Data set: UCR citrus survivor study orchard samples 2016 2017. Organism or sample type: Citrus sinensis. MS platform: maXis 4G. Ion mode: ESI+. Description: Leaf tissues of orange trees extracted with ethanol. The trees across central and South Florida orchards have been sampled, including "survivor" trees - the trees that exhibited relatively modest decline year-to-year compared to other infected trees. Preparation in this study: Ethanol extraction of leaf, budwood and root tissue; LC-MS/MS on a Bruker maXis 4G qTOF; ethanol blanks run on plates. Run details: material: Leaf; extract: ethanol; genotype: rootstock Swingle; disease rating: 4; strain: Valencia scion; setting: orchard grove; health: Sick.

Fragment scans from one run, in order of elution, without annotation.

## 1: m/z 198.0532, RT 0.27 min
MZ	Abund %
84.9626	5.33
110.0107	5.50
128.0218	14.95
138.0525	4.30
144.0991	3.61
146.0286	5.33
169.0180	4.81
174.0273	3.44
179.0354	3.95
190.0368	5.15
198.0528	100.00

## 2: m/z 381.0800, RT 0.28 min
MZ	Abund %
116.0490	0.58
116.0702	14.06
117.0709	0.56
118.0882	0.66
119.0845	0.54
125.0169	0.64
128.0427	0.52
143.0176	0.66
150.0884	0.64
151.0947	1.34
157.0468	0.64
157.0948	0.58
200.9913	0.72
201.0136	0.72
202.0406	0.62
228.0345	0.64
236.0765	0.97
236.1471	1.11
261.0789	0.89
267.0370	0.58
273.0312	0.56
287.0514	0.52
292.1379	0.62
381.0795	100.00

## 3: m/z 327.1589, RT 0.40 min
MZ	Abund %
101.0238	4.80
131.0675	4.08
144.1019	5.24
146.0511	4.66
151.0385	7.14
162.9750	4.80
163.0594	4.51
197.9998	4.08
203.0331	6.26
205.0702	4.51
211.0769	4.08
213.0562	3.93
214.0573	3.93
229.0561	8.59
229.0914	5.53
229.1292	4.08
239.0706	24.60
241.0439	6.70
243.0913	5.53
253.0834	9.75
255.0649	13.10
259.1004	7.86
271.0986	31.88
283.1194	5.39
285.1132	27.22
286.1136	10.19
297.1125	21.11
327.1620	100.00

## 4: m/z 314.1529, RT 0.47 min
MZ	Abund %
99.0446	72.71
109.0823	11.46
117.0555	19.37
118.9424	13.83
121.0397	14.62
121.0651	22.53
126.9683	10.67
127.0364	8.70
134.0626	7.90
135.0653	100.00
137.0672	17.79
149.0563	90.14
150.0661	11.07
154.1110	12.65
175.0263	13.05
175.0441	14.23
198.1352	11.86
211.0583	11.46
215.0364	11.07
229.0838	24.90
272.1561	10.28
272.9311	8.30
289.0670	7.90
297.1111	8.30
298.0539	15.01
299.0352	13.05
312.0450	10.67
312.1262	11.07

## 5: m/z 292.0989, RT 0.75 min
MZ	Abund %
83.0487	5.01
101.0573	6.96
116.9858	6.96
142.0823	18.38
144.9570	5.85
158.1500	6.68
166.9771	5.57
169.0615	5.85
171.0782	5.85
174.9651	8.91
188.0381	10.58
188.0945	19.78
190.8749	7.24
229.9868	6.68
251.0690	100.00
252.0674	26.17
265.0162	9.75
269.0799	9.19
270.0876	12.54
271.0203	6.68
272.0344	8.91
273.0319	5.57
274.0922	60.99
275.0843	11.42
278.0641	8.91
280.0592	5.85
283.0343	7.52
292.0999	7.52

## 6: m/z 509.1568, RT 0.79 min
MZ	Abund %
121.0638	4.86
138.9389	5.71
141.9630	8.67
145.0264	8.67
159.0405	4.44
167.0897	5.71
175.0363	5.29
177.0040	6.98
177.0580	15.01
185.0598	9.52
189.0902	7.19
191.1019	4.86
203.0199	4.65
225.0783	4.86
230.0864	9.94
251.0737	14.59
254.1220	4.86
269.0764	17.13
275.9987	5.29
281.0783	100.00
282.0807	20.51
299.0905	25.59
387.0181	6.13
392.2060	6.34
413.0694	5.50
463.1426	5.71
465.9988	4.65
486.0873	5.92

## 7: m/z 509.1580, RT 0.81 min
MZ	Abund %
85.0247	10.63
166.0899	11.88
177.0478	14.69
185.0625	15.31
191.0676	9.06
203.0650	7.50
221.0833	8.75
228.8979	8.44
230.0845	10.31
251.0652	45.95
252.0740	12.19
260.0986	9.06
261.1022	16.25
263.1454	8.12
266.9165	7.50
269.0625	10.00
281.0798	100.00
284.0627	7.19
299.0897	46.24
300.0825	7.50
311.1155	10.00
320.9714	8.44
321.9456	7.81
347.0443	10.31
348.8804	7.50
364.0454	8.44
448.0246	8.44
471.5502	7.50

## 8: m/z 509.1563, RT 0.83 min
MZ	Abund %
97.0279	6.85
127.0379	9.43
141.9878	7.71
160.0680	6.85
166.0818	13.15
177.0586	28.86
185.0568	9.72
187.0670	8.86
201.0626	9.43
227.0951	8.00
229.0881	18.29
245.0692	9.72
251.0642	20.86
252.0747	14.86
252.9061	9.43
259.1089	10.28
260.0981	10.57
269.0822	7.14
281.0251	7.14
281.0762	100.00
282.0811	13.15
284.0194	6.85
290.9797	8.00
299.0892	15.43
319.9439	6.85
363.9729	7.43
432.9939	7.43
459.1823	7.43

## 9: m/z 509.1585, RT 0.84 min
MZ	Abund %
157.0769	7.07
166.0833	5.78
177.0566	4.93
185.0582	9.00
187.0412	5.57
217.0677	6.64
227.0997	5.35
229.0859	24.62
235.9484	6.00
251.0685	38.11
253.0889	6.00
253.8406	4.50
266.1203	4.93
269.0742	19.91
271.0886	6.00
281.0791	100.00
282.0803	8.14
289.0358	5.35
292.0953	4.93
299.0919	32.98
300.0896	16.49
320.9622	6.00
322.1040	4.93
380.1198	6.64
390.1086	5.35
404.0574	4.93
449.4550	4.50
505.9986	6.00

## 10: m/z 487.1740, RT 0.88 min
MZ	Abund %
124.0747	3.01
139.0754	3.14
147.0195	3.40
160.9603	3.01
162.0630	3.01
189.0537	5.62
198.0640	3.66
200.0775	4.44
202.0259	3.40
205.0488	16.35
217.0529	6.93
217.0869	8.37
227.0743	8.11
229.0461	4.44
229.0840	18.82
230.0558	4.84
231.0507	3.14
244.0703	5.49
259.0993	100.00
260.0474	4.84
260.1004	26.81
292.9995	3.14
311.0426	3.27
326.6580	6.40
337.1103	5.75
429.9315	4.44
468.0287	4.32
474.0776	3.14

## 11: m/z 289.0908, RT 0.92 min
MZ	Abund %
113.0616	6.48
119.0483	7.32
131.0547	12.40
165.0543	9.01
173.0585	9.58
175.0425	14.93
184.0596	11.55
187.0427	14.37
188.0480	5.07
189.0501	5.07
201.0564	5.63
204.9873	7.32
210.9710	7.04
215.0758	7.32
220.9802	5.91
225.0769	7.60
229.0873	100.00
230.0912	18.03
231.0919	17.19
232.0117	5.63
240.0076	7.60
245.1203	11.55
248.7746	6.20
251.0701	46.75
269.0734	5.63
273.1079	6.76
275.0744	9.01
275.2594	5.07

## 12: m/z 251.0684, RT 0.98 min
MZ	Abund %
84.0401	2.74
99.0329	5.27
131.9730	6.33
161.0464	5.91
178.9935	4.64
187.0136	5.48
187.0799	5.70
191.0707	3.80
227.0451	5.70
234.0325	4.22
237.0222	4.64
244.9273	4.01
251.0703	100.00

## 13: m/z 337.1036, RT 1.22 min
MZ	Abund %
105.0225	13.65
105.9954	5.18
106.0350	5.18
109.0267	4.32
137.0589	6.91
143.1064	5.01
145.0511	8.64
147.0402	8.64
148.0470	4.66
173.1021	9.16
184.0764	4.84
196.0959	4.66
207.1107	10.36
213.0728	6.91
217.0721	5.87
229.0798	5.70
231.0484	7.77
260.1022	4.84
263.1441	5.18
273.1290	8.81
277.0812	5.01
303.1288	8.47
314.9606	6.91
315.8883	5.53
319.1073	4.32
319.2018	4.49
322.1562	6.22
337.1044	100.00

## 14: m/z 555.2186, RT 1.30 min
MZ	Abund %
117.0532	2.00
118.0672	2.00
132.0798	3.40
142.0664	1.62
144.0818	4.07
146.0599	11.94
159.0918	3.47
170.0591	1.90
177.0527	1.86
188.0705	98.63
189.0741	12.59
190.0746	1.57
205.0961	100.00
206.0997	8.20
207.1038	1.55
271.0891	1.09
289.0880	1.14
555.2165	1.05

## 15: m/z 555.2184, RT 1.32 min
MZ	Abund %
118.0653	4.56
132.0818	3.91
144.0810	7.07
146.0622	14.05
155.0579	3.63
177.0515	4.93
178.0565	2.60
188.0716	63.23
189.0761	5.49
205.0972	100.00
206.0962	16.55
211.0818	3.26
215.0475	3.16
229.0761	2.79
249.0741	3.07
289.0853	8.37
290.0959	4.75
290.1363	3.72
305.0632	2.70
306.9781	2.79
324.1498	2.88
327.1535	2.98
355.0834	3.35
388.1512	4.28
393.0516	3.16
499.0613	2.70
537.1690	4.65
553.2759	2.70

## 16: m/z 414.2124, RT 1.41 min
MZ	Abund %
85.0273	2.27
97.0306	1.33
109.0285	1.11
121.0651	29.05
122.0682	1.95
127.0387	3.29
130.0866	1.24
136.0623	6.19
145.0504	1.11
145.0876	0.89
146.0322	0.86
152.1077	18.04
153.0583	2.49
153.1117	1.78
163.0804	1.00
166.0465	0.95
174.0757	2.20
177.0540	3.69
187.0678	1.84
205.0705	0.89
227.0877	1.15
245.0982	1.78
396.1974	5.17
397.2057	0.86
412.0892	1.00
412.1398	1.93
412.1911	1.89
414.2131	100.00

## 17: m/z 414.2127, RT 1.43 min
MZ	Abund %
85.0307	5.77
121.0637	26.81
121.9758	3.22
122.0670	2.97
127.0400	7.97
130.0894	5.94
136.0353	2.97
136.0630	31.13
145.0242	5.00
152.0887	4.07
152.1075	19.59
162.9711	2.88
174.0806	6.36
175.0627	3.65
177.0555	6.36
191.8205	2.71
193.0930	3.14
195.1002	2.97
199.0701	2.71
209.0783	3.39
219.1001	5.09
281.1619	2.63
285.0025	3.99
396.2107	3.65
412.0934	5.26
412.1456	26.54
412.2030	2.80
414.2129	100.00

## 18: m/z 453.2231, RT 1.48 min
MZ	Abund %
101.0539	3.18
112.0753	20.35
113.0776	6.85
133.1028	3.38
135.0440	3.09
140.0720	22.47
141.0715	5.30
145.0302	5.59
146.0642	2.99
149.0665	2.99
152.1091	9.74
158.0820	12.83
160.0739	4.92
167.0732	5.50
168.0789	3.18
173.1207	3.38
177.0549	23.91
206.0408	7.71
213.0951	3.76
229.0849	15.43
271.0787	3.09
284.1124	4.53
292.0392	3.47
308.1280	3.76
324.2026	3.38
329.0860	3.28
451.2089	3.47
453.2225	100.00

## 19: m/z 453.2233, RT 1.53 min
MZ	Abund %
83.0479	2.92
85.0272	3.44
109.0256	2.27
127.0364	3.31
145.0204	2.27
145.0512	3.63
148.0759	18.70
149.0764	1.75
160.0757	37.01
161.0787	7.73
178.0853	5.00
187.0592	1.91
190.0866	2.92
191.1183	11.58
192.1198	1.88
202.0863	1.82
203.0989	1.69
206.0469	2.53
218.0803	2.34
227.0874	3.63
229.0820	7.66
245.1040	3.96
290.1337	1.98
340.9885	1.75
404.1697	2.30
451.1355	1.79
451.2155	2.82
453.2234	100.00

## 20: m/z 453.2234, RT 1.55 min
MZ	Abund %
97.0256	2.73
101.0593	2.55
109.0294	3.14
127.0391	4.06
145.0513	2.03
148.0775	15.37
160.0462	2.11
160.0758	35.25
161.0799	5.76
174.0898	2.59
177.0556	8.75
178.0497	6.54
178.0864	8.57
184.0792	1.96
187.0629	3.88
190.0888	2.22
191.1161	9.09
192.1226	1.77
206.0443	21.17
207.0463	2.29
220.0986	1.74
227.0851	2.36
229.0862	9.79
241.1420	4.17
259.1541	1.81
404.1642	2.70
451.2072	5.80
453.2237	100.00

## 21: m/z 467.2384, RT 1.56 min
MZ	Abund %
85.0295	1.26
127.0364	1.75
145.0512	1.68
158.0584	1.72
160.0753	12.84
161.0839	1.90
163.0406	3.90
164.0478	1.12
164.0950	1.23
171.0217	1.33
177.0520	1.79
178.0882	4.28
202.0883	1.72
205.1374	2.60
227.0962	1.82
255.0900	1.37
273.1023	2.14
274.1067	2.11
287.0450	1.68
316.1233	1.23
325.0617	1.26
325.0903	1.40
377.1576	1.30
410.2448	1.16
443.0469	1.47
465.2113	3.12
465.2420	1.93
467.2388	100.00

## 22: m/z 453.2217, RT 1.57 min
MZ	Abund %
105.0346	16.30
133.0701	10.68
139.0722	12.08
145.0464	13.77
146.0605	12.93
148.0747	21.63
151.1177	9.27
152.1125	10.96
153.1371	15.45
160.0753	11.80
162.0533	8.71
174.0911	8.71
178.0536	19.95
187.0414	12.93
187.1337	9.83
191.1229	10.11
206.0429	51.71
227.0709	8.99
229.0865	73.29
241.1402	10.39
249.0365	9.55
256.0961	13.49
304.1193	10.39
306.0838	11.80
354.1881	8.99
434.1512	12.93
451.1647	10.68
453.2229	100.00

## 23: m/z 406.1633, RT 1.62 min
MZ	Abund %
104.8973	6.46
105.0186	13.96
127.0422	7.78
130.0668	5.40
142.0544	8.44
145.0264	7.51
145.0496	8.04
157.0694	13.17
162.0238	9.22
177.0078	5.93
177.0553	41.77
178.0570	8.04
189.0402	7.78
229.0859	12.65
231.0523	10.54
244.0564	8.70
259.0273	6.19
259.1118	100.00
277.1238	7.12
313.1229	6.59
321.0589	6.06
331.1329	13.31
336.1311	5.66
369.1315	5.66
390.1670	6.72
391.1504	14.49
404.1624	6.46
406.1622	58.89

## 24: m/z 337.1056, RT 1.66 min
MZ	Abund %
97.0625	9.56
120.0824	8.19
129.0686	6.48
140.0730	14.33
146.0265	8.19
153.0584	10.92
155.0666	9.22
159.0932	7.51
165.0543	8.87
168.0623	7.51
174.0938	6.82
175.0410	7.85
178.0584	10.92
203.0846	9.22
203.1828	10.58
229.0901	12.29
231.0501	9.22
239.0663	5.80
245.0598	6.14
253.1035	6.48
258.0435	7.51
261.1864	7.85
275.9999	5.80
289.1250	11.94
292.0733	7.17
319.1226	12.29
335.1744	24.91
337.1057	100.00

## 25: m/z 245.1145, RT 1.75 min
MZ	Abund %
83.0452	6.74
97.0276	6.51
109.0242	4.58
114.0482	4.82
129.0621	6.51
131.0475	24.82
145.0422	5.30
146.0593	4.58
175.0557	9.16
185.0057	7.71
187.0422	6.74
188.0836	4.82
189.0066	6.51
189.0547	42.90
190.0615	16.38
200.0363	7.71
203.0599	7.47
203.0831	6.26
204.9891	4.58
212.0600	9.16
214.1218	6.74
215.0622	7.95
219.0135	6.74
219.0809	10.36
224.0661	7.47
229.0878	42.16
233.0587	5.78
245.1175	100.00

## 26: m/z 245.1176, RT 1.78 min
MZ	Abund %
99.0138	10.86
119.0182	6.90
125.0719	7.89
131.0103	10.86
131.0487	19.74
145.0496	8.88
147.0496	9.87
160.0445	10.52
161.0791	8.88
163.0548	9.54
168.0460	7.89
173.0210	7.89
175.0756	7.24
188.0754	9.21
189.0528	100.00
189.1059	5.59
190.0607	19.07
201.0513	9.87
201.0933	10.20
203.0669	8.55
226.0844	8.88
228.0887	8.55
229.0818	50.65
230.0876	8.55

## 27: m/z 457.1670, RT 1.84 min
MZ	Abund %
86.0981	4.82
121.1035	5.78
127.0373	4.82
140.0714	7.70
160.0520	6.10
165.0883	8.35
166.0486	10.60
175.0377	10.11
176.0351	5.94
181.8108	5.62
187.0423	5.62
189.1380	4.65
194.0455	29.37
195.0488	6.42
201.0591	6.74
201.0987	5.46
205.0673	4.65
208.0354	10.43
208.0606	9.63
229.0880	100.00
230.0887	16.21
302.0812	5.62
323.1430	4.98
356.0961	8.67
375.1009	7.22
390.0107	4.65
439.0898	4.82
457.1714	16.05

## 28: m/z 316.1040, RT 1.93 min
MZ	Abund %
95.0494	6.68
105.0333	22.09
124.9895	6.40
130.0682	6.98
144.0581	8.72
149.0289	9.88
149.0584	100.00
150.0633	8.14
151.0762	6.68
153.0151	10.17
153.1309	6.10
183.0826	7.56
185.1179	6.98
194.9938	6.40
195.0628	15.99
196.0683	12.79
198.0887	7.85
201.0095	7.85
219.0932	6.40
243.1435	7.56
259.0895	8.14
263.0182	6.10
265.0342	6.10
286.0639	8.14
290.1077	8.14
295.0526	8.14
299.1298	8.14
306.1093	9.30

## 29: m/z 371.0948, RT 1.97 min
MZ	Abund %
86.0949	7.08
123.0417	14.16
142.9554	6.20
145.0271	10.62
177.0562	19.91
192.1370	7.30
207.0654	24.56
214.0680	6.41
227.0520	8.40
229.0895	9.07
230.0313	9.52
231.0274	9.07
231.0451	12.83
245.0434	8.18
250.9617	9.74
256.0398	6.63
263.0395	8.63
265.0272	6.20
271.0244	9.07
281.0426	6.20
325.0955	7.52
327.1481	9.52
332.0718	17.70
347.0237	11.72
350.0762	27.44
351.1116	8.85
369.0880	12.61
371.0915	100.00

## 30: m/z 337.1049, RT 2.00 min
MZ	Abund %
99.9864	4.45
119.0499	5.26
133.1051	4.45
138.0562	4.45
155.0917	5.67
163.1526	6.07
174.9665	4.45
177.1626	4.45
184.0067	4.45
187.0761	6.27
191.0435	5.67
207.0728	4.45
222.9667	6.27
228.0634	7.69
231.0434	4.66
231.1499	5.87
238.0850	7.09
255.0840	7.09
264.0532	9.92
266.0500	5.67
289.0320	4.86
303.0553	5.06
304.1111	6.27
307.0571	4.66
317.0483	6.68
317.1161	5.67
329.0734	4.86
337.1045	100.00
